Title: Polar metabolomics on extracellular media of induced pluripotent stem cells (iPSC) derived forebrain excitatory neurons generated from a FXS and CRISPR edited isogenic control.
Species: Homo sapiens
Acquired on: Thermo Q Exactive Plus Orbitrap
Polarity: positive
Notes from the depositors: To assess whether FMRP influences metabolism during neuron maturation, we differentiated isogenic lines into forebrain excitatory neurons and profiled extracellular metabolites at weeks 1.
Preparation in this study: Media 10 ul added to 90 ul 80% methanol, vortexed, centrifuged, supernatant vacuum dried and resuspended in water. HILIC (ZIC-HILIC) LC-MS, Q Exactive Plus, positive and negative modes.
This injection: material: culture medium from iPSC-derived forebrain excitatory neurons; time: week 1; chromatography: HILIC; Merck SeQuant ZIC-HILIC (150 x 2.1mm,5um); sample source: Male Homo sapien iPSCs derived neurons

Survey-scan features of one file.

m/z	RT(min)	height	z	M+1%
137.082	15.96	2.5e4	-	-
209.165	15.96	2.2e4	-	-
115.055	15.96	2.1e4	-	-
178.086	15.96	1.9e4	-	-
181.134	15.96	1.9e4	-	-
110.072	15.98	2.2e5	-	-
124.041	15.98	1.5e5	-	-
243.913	15.98	2.5e4	-	-
283.165	15.98	2.4e4	-	-
143.011	15.98	2.2e4	-	-
104.071	16.01	3.3e5	-	-
74.077	16.01	2.9e4	-	-
83.050	16.01	2.1e4	-	-
238.144	16.01	2.0e4	-	-
219.989	16.03	2.4e4	-	-
124.004	16.03	2.1e4	-	-
77.071	16.03	2.0e4	-	-
74.100	16.06	4.5e4	-	-
107.049	16.06	3.0e4	-	-
134.081	16.06	2.4e4	-	-
198.124	16.06	1.6e4	-	-
120.091	16.08	4.5e4	-	-
212.105	16.08	4.2e4	-	-
197.017	16.08	2.3e4	-	-
373.321	16.08	2.1e4	-	-
251.200	16.08	2.0e4	-	-
163.098	16.08	1.6e4	-	-
118.082	16.13	7.0e4	-	-
212.084	16.13	5.2e4	-	-
285.181	16.13	2.5e4	-	-
260.925	16.13	2.3e4	-	-
165.071	16.13	2.1e4	-	-
108.081	16.13	2.1e4	-	-
162.091	16.13	1.9e4	-	-
219.983	16.15	2.6e4	-	-
133.086	16.18	2.1e4	-	-
119.093	16.18	1.6e4	-	-
326.280	16.20	3.0e4	-	-
684.202	16.20	2.5e4	-	-
179.118	16.20	2.4e4	-	-
141.091	16.20	2.2e4	-	-
121.101	16.20	2.1e4	-	-
155.107	16.22	2.0e4	-	-
149.082	16.22	1.8e4	-	-
228.123	16.25	2.6e4	-	-
274.057	16.25	2.2e4	-	-
206.190	16.27	1.9e4	-	-
240.170	16.30	2.2e4	-	-
229.235	16.35	2.0e4	-	-
